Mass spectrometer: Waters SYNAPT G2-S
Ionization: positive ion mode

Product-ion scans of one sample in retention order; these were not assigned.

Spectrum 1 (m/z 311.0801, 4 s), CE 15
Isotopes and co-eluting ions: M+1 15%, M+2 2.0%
117.0691 11
126.0993 17
159.0838 8
160.1728 11
171.8607 23
189.8415 13
189.8693 9
209.8745 100
210.8739 12
210.8851 14
211.8707 32
212.1958 8
212.8250 9
227.8855 13
228.8879 9
232.2152 9
247.0611 9
250.8996 46
254.8648 11
268.9083 18
276.8272 9
291.2858 15

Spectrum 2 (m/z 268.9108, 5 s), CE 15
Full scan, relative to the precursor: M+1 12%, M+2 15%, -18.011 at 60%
112.9004 41
156.8901 100
171.8562 44
176.9069 77
183.0903 32
188.9080 67
189.8700 60
190.8700 34
191.8588 30
193.7911 38
194.8668 52
195.1751 45
207.9074 37
209.8699 30
210.8783 61
210.8852 31
212.8673 64
212.8834 32
215.8519 33
226.9269 47
230.8900 33
234.8840 32

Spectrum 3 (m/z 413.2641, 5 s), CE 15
146.9235 45
149.9268 48
248.8334 76
249.8384 84
260.7686 62
261.8192 45
264.8131 53
266.8015 62
280.7853 60
281.8074 76
291.3629 69
291.7511 100
292.8567 52
300.7963 59
301.1354 57
304.3190 62
329.8148 48
329.8251 55
333.7836 95
355.8022 52
366.7607 51
413.2649 70

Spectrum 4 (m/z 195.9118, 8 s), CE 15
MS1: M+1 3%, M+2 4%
117.9327 43
118.9198 46
119.9684 68
120.9530 62
132.9010 51
132.9537 100
133.9005 59
135.9034 54
136.8954 41
136.9053 38
175.1850 57

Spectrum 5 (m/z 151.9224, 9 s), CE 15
143.9454 100

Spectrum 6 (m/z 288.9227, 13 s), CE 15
113.9074 29
127.8631 30
128.8724 89
129.8813 46
130.8724 31
134.9419 43
144.8696 29
149.9108 31
172.8631 60
183.0404 35
189.8682 47
197.8988 43
206.9035 100
209.8696 37
210.8724 97
211.8710 96
212.8743 42
217.8525 33
230.9112 63
232.0973 34
248.0512 40
264.2231 42

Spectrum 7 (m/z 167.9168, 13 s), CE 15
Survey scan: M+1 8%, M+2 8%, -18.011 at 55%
126.9548 100
132.9008 76
134.8375 54

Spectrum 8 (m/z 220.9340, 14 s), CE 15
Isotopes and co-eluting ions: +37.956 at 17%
105.0702 50
118.0853 33
122.9077 40
132.9011 35
132.9056 84
133.9115 81
138.0803 60
139.9070 46
142.9560 73
143.9138 38
144.8672 52
147.9107 100
148.9061 69
152.9020 35
153.9190 60
156.8862 48
180.0926 33
193.1012 48

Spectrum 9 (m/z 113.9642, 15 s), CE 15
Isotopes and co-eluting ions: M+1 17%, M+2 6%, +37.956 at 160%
103.9420 100

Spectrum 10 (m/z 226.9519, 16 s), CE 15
110.8965 29
128.0647 30
132.9027 100
132.9080 25
133.0289 21
137.9133 19
146.9200 15
148.0763 24
148.9185 13
149.9063 43
149.9105 21
150.9129 15
155.9732 13
156.8891 34
158.9256 21
167.9148 50
169.9051 16
182.9220 16
189.8690 16
194.9735 19
206.8349 16
208.9703 14

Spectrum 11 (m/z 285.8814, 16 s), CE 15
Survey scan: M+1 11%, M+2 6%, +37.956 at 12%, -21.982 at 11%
112.8745 5
150.1225 7
164.9225 4
192.8699 13
207.8786 10
209.8737 100
210.8751 25
210.8858 6
211.8725 14
212.8704 14
213.8766 5
214.8240 6
222.8792 5
224.9181 5
226.8957 4
227.8838 10
229.8737 11
230.9106 5
245.1066 6
245.8927 8
248.8981 5
264.9021 4

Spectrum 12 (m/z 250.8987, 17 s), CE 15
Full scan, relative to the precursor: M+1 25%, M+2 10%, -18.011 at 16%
112.9314 25
128.8728 36
130.9094 20
132.9059 100
132.9100 35
133.9055 29
135.9111 22
142.8771 15
149.9068 73
151.0690 15
164.0592 15
167.9176 39
172.8631 40
173.0819 19
176.8967 24
177.1286 20
193.9129 16
194.9065 26
214.9190 16
233.9460 16
234.8387 20
234.9360 22

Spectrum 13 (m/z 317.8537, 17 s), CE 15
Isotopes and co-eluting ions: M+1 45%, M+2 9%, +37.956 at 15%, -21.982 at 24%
122.9554 35
128.8729 100
157.1673 42
164.8721 36
175.9225 42
177.0308 56
182.9074 35
194.8881 45
199.8338 35
212.8845 35
213.8734 71
214.8338 53
216.8275 62
220.9294 51
224.9115 47
232.8314 36
234.1524 49
234.8409 38
236.8698 80
257.8356 36
261.2756 67
272.1471 51

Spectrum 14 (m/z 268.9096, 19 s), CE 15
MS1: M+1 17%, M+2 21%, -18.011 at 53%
114.9599 47
129.8956 43
132.0899 38
132.9034 49
140.9584 26
149.9060 28
166.9721 84
173.8693 26
190.8766 44
192.8645 29
192.8705 30
192.8765 25
197.8189 29
209.8685 70
209.8756 40
210.8812 100
211.8863 46
218.0747 29
229.0505 39
234.0415 30
248.8901 37
254.8705 40

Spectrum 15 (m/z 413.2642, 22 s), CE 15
186.9267 36
205.8332 36
228.8414 36
250.8732 32
260.7663 68
260.7883 46
261.0284 33
261.7722 33
263.8147 33
264.7981 57
267.8484 53
269.8229 39
282.7805 40
282.8129 32
287.7859 33
307.7909 36
323.8538 44
336.7588 33
357.8054 49
370.8443 100
378.7553 72
413.2683 68

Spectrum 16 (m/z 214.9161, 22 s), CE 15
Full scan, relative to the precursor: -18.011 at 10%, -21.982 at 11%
111.9737 67
112.9221 35
132.9022 37
133.9081 26
136.1457 33
136.9025 51
140.9119 31
140.9222 43
149.9100 26
151.9220 39
162.9274 33
167.9138 32
173.9167 100
180.9279 25
191.8743 33
198.9454 28

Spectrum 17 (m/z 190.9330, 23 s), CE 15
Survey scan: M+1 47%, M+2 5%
100.9732 14
105.9449 19
107.0498 15
116.9289 14
119.0386 16
125.0101 14
128.9872 9
132.9036 100
134.9013 15
134.9785 27
135.0423 20
136.0486 11
150.9170 35
152.0593 11
152.9024 11
189.2408 15

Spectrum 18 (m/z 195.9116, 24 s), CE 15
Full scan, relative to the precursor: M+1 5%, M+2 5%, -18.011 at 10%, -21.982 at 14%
108.0543 100
120.9548 24
130.0516 29
132.9059 31
133.9047 19
134.1411 22
136.8937 22
138.9487 15
138.9631 18
138.9729 71
142.9786 41
154.9084 31
154.9953 24
162.9348 35
167.8289 28
167.9167 25
168.9253 36
183.1136 16

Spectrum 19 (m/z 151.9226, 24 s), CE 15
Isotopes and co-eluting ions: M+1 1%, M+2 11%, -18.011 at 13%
109.0626 100
111.0193 82
138.0309 62

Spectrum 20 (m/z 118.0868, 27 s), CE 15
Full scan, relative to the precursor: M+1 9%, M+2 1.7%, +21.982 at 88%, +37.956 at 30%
103.5991 100
108.8109 77

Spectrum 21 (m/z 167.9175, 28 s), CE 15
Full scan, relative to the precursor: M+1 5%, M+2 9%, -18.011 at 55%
105.9570 45
115.0050 38
120.9543 41
140.9668 41
149.9104 100

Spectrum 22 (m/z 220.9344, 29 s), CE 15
111.8925 47
130.9213 37
132.9040 97
133.9097 100
134.8913 14
134.9166 16
138.9131 52
141.0105 23
143.0735 20
148.9124 62
150.9130 17
151.9238 30
152.9230 18
153.9144 15
165.9116 32
166.0752 22
169.9335 37
174.8641 14
181.9745 16
206.0894 26
208.0313 14
209.1125 15

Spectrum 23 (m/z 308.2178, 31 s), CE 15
102.9683 4
110.0953 7
112.1115 7
112.1158 4
114.0953 5
130.0867 5
182.1676 4
192.8699 12
207.8805 4
209.8726 100
210.8802 9
211.8661 5
211.8779 5
227.8818 5
227.8878 10
228.8826 5
228.8880 6
245.8965 4
246.9148 4
250.8938 7
250.9000 9
251.0674 4

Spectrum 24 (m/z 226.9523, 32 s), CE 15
112.8989 26
132.9026 100
133.0933 24
133.9030 16
133.9108 26
138.0162 21
138.8905 15
141.9135 22
144.0870 15
149.9063 58
150.9143 19
151.0424 26
151.9032 42
153.0266 21
156.8890 38
162.8923 26
167.9172 76
168.9195 38
169.8729 21
178.9127 25
190.9353 17
192.9107 24

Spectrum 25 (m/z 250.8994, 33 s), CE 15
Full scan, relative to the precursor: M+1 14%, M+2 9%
110.0721 22
122.0482 22
130.8996 22
132.9020 100
133.1174 22
133.9113 33
147.9933 23
148.9066 31
149.9056 62
150.9190 20
151.9260 25
153.9262 23
171.8595 28
172.9585 29
177.0273 55
179.0266 30
187.8263 22
194.9081 51
202.0822 47
210.9161 22
212.9253 26
234.8724 46

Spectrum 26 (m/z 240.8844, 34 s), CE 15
121.0118 36
122.0794 28
122.8945 46
125.0985 64
133.9133 21
139.8933 36
143.8962 55
148.0886 28
149.9073 63
150.9164 36
151.9195 96
152.9211 24
156.8941 100
163.9208 36
172.8637 52
174.8628 33
180.0107 36
184.0531 51
194.1156 27
215.2312 33
223.8935 33

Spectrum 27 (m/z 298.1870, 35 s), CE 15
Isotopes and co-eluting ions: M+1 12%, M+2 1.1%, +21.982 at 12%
108.0704 5
121.0752 35
122.0822 5
131.0594 13
133.0734 10
133.0796 11
139.0871 8
148.0629 13
148.0876 41
150.1029 5
165.0890 14
166.0956 10
166.1001 15
176.0825 11
178.0950 14
178.1010 6
193.1084 100
194.0892 7
194.1064 5
194.2370 5
239.1130 52
240.1171 8

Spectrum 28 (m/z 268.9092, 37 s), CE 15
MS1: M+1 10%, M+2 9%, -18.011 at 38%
107.0725 54
110.0684 66
110.0723 100
121.0727 59
133.0736 67
148.9773 48
159.0784 54
191.0775 45
200.0416 57

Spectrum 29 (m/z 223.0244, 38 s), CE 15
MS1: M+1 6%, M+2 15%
102.1422 37
106.9493 57
119.1499 43
124.0536 72
125.0096 32
125.8657 49
128.1612 33
130.1184 56
131.1248 100
136.0894 34
143.8482 46
147.8232 77
154.0586 32
167.0511 44
172.9747 34
176.8959 74
177.0289 39
190.9575 34
196.8214 34
201.2012 53
219.8884 44
220.0095 40

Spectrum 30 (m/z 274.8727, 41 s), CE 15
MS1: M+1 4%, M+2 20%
112.8950 36
114.0566 28
118.9089 33
122.0992 62
124.9386 27
128.0704 36
132.0935 36
136.9398 38
142.9487 64
148.0038 32
164.9308 23
168.1010 42
170.0276 22
171.0377 100
180.9032 42
183.0346 62
193.1002 52
195.1140 31
201.0474 58
202.8861 25
207.9723 41
263.0167 60

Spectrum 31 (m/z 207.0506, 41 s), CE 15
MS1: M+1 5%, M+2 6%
111.0758 100
139.7057 100
146.9837 94

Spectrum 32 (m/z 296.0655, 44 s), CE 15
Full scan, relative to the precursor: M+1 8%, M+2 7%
104.1073 100
105.1102 5
236.9910 8
296.0655 5

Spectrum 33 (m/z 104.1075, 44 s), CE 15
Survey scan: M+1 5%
104.1067 100

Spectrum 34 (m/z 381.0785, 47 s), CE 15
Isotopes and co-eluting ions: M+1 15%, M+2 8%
110.8450 23
115.1329 33
123.9724 22
124.0914 22
140.0118 20
140.1506 23
158.9219 21
190.0165 23
237.9689 27
245.7965 21
255.9803 21
258.3039 32
265.1584 22
268.9478 24
287.2372 25
287.3310 32
291.3385 28
322.7602 26
323.8981 20
336.8161 20
370.8122 25
381.0778 100

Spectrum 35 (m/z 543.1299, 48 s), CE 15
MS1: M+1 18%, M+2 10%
542.1491 1
543.1302 100

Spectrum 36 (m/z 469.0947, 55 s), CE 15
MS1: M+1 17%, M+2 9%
135.9755 23
143.0839 24
185.9527 28
191.9035 30
196.8764 54
198.7946 26
201.9326 26
203.9954 28
204.8707 24
218.8578 100
234.8330 71
250.8075 53
256.9801 28
268.0392 30
270.8754 23
312.9253 25
317.9424 32
344.9949 23
431.6612 23
447.6924 26
455.0670 28
469.0937 77

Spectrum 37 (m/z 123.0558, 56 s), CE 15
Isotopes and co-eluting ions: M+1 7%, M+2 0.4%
100.1032 3
100.8836 3
102.8719 1
102.9461 3
104.0154 2
105.1310 1
106.0274 3
106.0333 1
106.8814 3
106.9753 2
107.9495 4
109.9764 2
112.1137 1
115.0831 3
115.1008 1
118.1288 1
118.8497 2
119.0754 1
119.0822 2
123.0551 100

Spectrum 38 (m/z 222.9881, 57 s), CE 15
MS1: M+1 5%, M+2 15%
124.0644 57
126.0404 82
137.0715 82
156.1832 100
163.0865 64
165.0714 100
211.1275 61

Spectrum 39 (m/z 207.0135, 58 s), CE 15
112.1132 100
148.0983 60
150.0661 53
166.0768 42
188.0919 51

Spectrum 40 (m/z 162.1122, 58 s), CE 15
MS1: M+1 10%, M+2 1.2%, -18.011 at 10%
102.0899 19
102.0939 81
121.9935 43
123.0782 45
146.0332 59
162.1111 100

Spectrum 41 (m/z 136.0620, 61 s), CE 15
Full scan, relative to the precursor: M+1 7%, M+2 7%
101.0655 3
101.9859 6
102.8928 3
102.9528 5
104.9852 12
107.9574 4
108.9185 5
110.0349 42
110.0404 7
113.8483 4
114.0391 3
117.9605 3
119.0350 100
121.0455 5
121.8892 3
124.1107 6
126.1210 3
127.0559 5
130.1483 4
131.9201 5
133.9346 4
136.0626 42

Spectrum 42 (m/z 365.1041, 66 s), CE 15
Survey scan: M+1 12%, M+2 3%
110.0343 4
110.0707 5
112.1128 9
135.0299 38
143.0307 9
152.0567 100
153.0609 8
203.0543 8
305.0778 4
305.0868 4
365.1041 99

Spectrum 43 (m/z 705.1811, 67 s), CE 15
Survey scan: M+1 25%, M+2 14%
136.0616 2
209.0873 1
232.0807 1
283.0345 1
290.0796 1
323.3158 1
323.8712 1
341.8957 1
365.1050 1
401.9906 1
414.2484 1
447.7254 1
459.2706 1
465.9767 1
473.0016 1
553.8866 1
579.0915 1
648.0495 1
689.1964 1
705.1779 100
705.1912 35

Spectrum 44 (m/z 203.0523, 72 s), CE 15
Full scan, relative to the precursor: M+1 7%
107.9511 16
109.0797 13
111.9749 40
112.1129 100
114.9944 26
115.0004 35
115.0579 12
116.0680 21
116.0774 9
117.0742 11
126.1018 11
128.1034 10
130.0539 16
131.0955 10
135.9854 11
140.9543 12
144.8677 9
159.0893 14
159.1292 19
165.1437 16
178.8483 31
195.1464 15

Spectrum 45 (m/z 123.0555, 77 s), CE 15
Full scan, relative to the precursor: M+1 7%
102.8572 12
105.0042 5
105.0432 7
107.0351 11
108.1274 5
108.8714 7
111.8627 5
112.0893 8
114.0990 14
115.0710 10
116.8580 7
117.1226 5
121.1552 7
123.0562 100

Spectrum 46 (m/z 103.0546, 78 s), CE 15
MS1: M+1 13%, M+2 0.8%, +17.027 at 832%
103.0548 100

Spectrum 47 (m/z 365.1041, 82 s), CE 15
110.0343 6
135.0298 31
152.0570 100
153.0553 3
153.0599 10
365.1039 22

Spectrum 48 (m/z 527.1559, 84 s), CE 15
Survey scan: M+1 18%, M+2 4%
136.0605 4
152.0590 3
176.9665 2
196.0194 2
229.0046 1
232.8702 1
275.8372 1
287.9594 1
328.0632 1
347.0926 13
349.9242 2
365.0994 14
365.1111 5
366.1146 1
392.0296 2
392.0391 1
402.0165 2
409.1388 1
467.1417 4
491.1983 2
524.8285 1
527.1555 100

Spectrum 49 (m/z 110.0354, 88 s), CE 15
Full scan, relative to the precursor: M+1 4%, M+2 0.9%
110.0360 100

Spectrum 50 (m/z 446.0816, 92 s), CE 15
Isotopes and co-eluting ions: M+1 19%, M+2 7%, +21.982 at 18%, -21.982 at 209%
124.9396 9
136.9298 15
158.0264 12
175.0090 13
191.0439 9
196.9579 20
200.9295 18
203.0416 11
214.0185 12
221.0559 9
227.2844 16
251.0620 45
278.0759 12
279.0554 23
279.0619 19
317.0391 100
318.9845 12
321.9384 10
338.0331 10
371.0522 10
403.0639 16
446.0811 89

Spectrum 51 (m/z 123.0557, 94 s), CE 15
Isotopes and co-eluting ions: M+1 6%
105.0433 3
105.1397 1
106.0298 1
120.8847 1
123.0555 100

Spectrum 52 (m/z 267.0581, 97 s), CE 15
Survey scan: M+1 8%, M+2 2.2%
110.0720 48
112.0419 46
118.9179 57
120.0800 49
122.0705 60
124.0755 52
128.9406 49
134.8966 64
136.0613 100
136.0732 52
136.9332 59
150.1734 51
169.9335 73
174.0186 55
174.0998 65
177.0242 48
180.9225 52
180.9412 48
182.9887 63
204.0968 97
204.8207 71
259.1305 49

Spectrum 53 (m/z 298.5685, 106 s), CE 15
108.0533 41
109.0500 42
114.0012 100
115.0327 58
131.0507 81
136.0644 39
137.0522 39
142.0335 82
143.0498 43
152.8591 42
154.0507 96
156.0674 91
165.0652 56
178.0325 49
193.1089 42
196.9791 50
199.0518 61
211.0661 77
245.0623 66
246.0581 50
257.0713 94
257.0791 98

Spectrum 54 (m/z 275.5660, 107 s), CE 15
107.0607 5
114.0539 3
122.9972 4
124.0195 3
140.0158 4
154.0548 3
171.0355 3
171.0402 3
173.0480 4
173.0527 7
201.0460 100
231.0460 3
243.0443 3

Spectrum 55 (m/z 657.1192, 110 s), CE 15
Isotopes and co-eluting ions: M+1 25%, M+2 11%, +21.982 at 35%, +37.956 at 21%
120.0030 6
189.0248 32
217.0549 8
220.9961 13
223.0122 7
225.0234 8
254.9809 10
254.9864 11
273.0447 6
300.0558 20
301.0386 27
301.0470 7
318.0665 18
350.0318 7
350.0411 8
352.0451 7
352.0555 12
384.0248 36
399.0358 15
528.0780 33
530.0797 6
657.1188 100

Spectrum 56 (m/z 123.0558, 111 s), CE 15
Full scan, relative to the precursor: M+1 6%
100.9490 3
102.0079 2
103.0104 4
103.9171 1
104.1247 1
105.0118 1
106.0274 9
106.0316 3
107.0263 1
107.0302 1
108.8830 1
110.0039 2
114.9960 1
115.0812 2
115.8609 2
115.8866 2
115.9820 1
116.1157 1
116.9504 2
119.8985 1
120.9932 1
123.0555 100

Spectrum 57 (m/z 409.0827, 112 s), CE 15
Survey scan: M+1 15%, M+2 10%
109.0766 4
113.0166 6
139.0319 12
153.0658 7
185.0380 37
186.0387 5
199.0696 4
231.0430 100
232.0460 11
233.0366 4

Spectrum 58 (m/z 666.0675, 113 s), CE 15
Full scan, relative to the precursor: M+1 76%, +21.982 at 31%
110.9761 21
142.0312 19
172.9592 32
185.0378 22
195.9771 26
228.0025 18
229.9816 20
231.0428 100
252.9950 23
258.9843 25
288.0650 93
289.0163 33
289.0680 21
290.9581 34
292.9591 25
299.0014 36
299.9885 17
317.0111 41
320.9512 18
343.9973 19
359.9907 33
362.0102 37

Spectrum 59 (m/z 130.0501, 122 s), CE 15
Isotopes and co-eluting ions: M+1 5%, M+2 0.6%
113.0537 100

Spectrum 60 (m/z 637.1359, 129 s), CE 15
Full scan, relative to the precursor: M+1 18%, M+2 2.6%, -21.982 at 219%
167.0421 6
177.0638 9
233.0026 11
235.0000 10
251.0639 12
278.0733 24
279.0584 10
279.0775 10
296.0842 14
297.0871 7
362.0443 25
363.0444 29
364.0399 35
377.0536 25
378.0511 11
378.0588 14
379.0524 41
506.0926 8
507.0988 38
508.0931 64
509.0936 10
637.1359 100

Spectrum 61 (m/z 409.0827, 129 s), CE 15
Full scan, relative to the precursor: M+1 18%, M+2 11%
109.0779 5
113.0177 4
139.0329 7
153.0655 7
159.0248 3
185.0377 55
186.0399 7
199.0715 8
231.0429 100
232.0452 8
232.0536 6

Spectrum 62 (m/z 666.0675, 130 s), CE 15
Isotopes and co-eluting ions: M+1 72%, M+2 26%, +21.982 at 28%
110.9769 32
146.9439 38
154.0182 20
172.9603 45
182.0140 32
187.9712 23
212.9774 24
228.0003 20
231.0425 85
255.9936 18
258.9818 29
273.9672 20
283.0225 34
288.0642 100
289.0161 38
290.9551 38
292.9539 36
298.9976 28
317.0131 42
359.9941 46
362.0080 40
666.0718 26

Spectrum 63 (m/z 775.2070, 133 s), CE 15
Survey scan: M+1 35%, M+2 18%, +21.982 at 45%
130.0502 71
131.0458 24
136.0389 32
164.0712 18
177.0326 79
185.0355 17
194.0814 23
231.0427 100
235.0183 19
238.0711 42
243.0408 23
245.0605 19
256.0811 32
288.0648 17
355.0727 66
421.0822 68
422.0898 18
475.0915 18
484.1135 50
550.1238 57
757.1974 32
775.2086 66
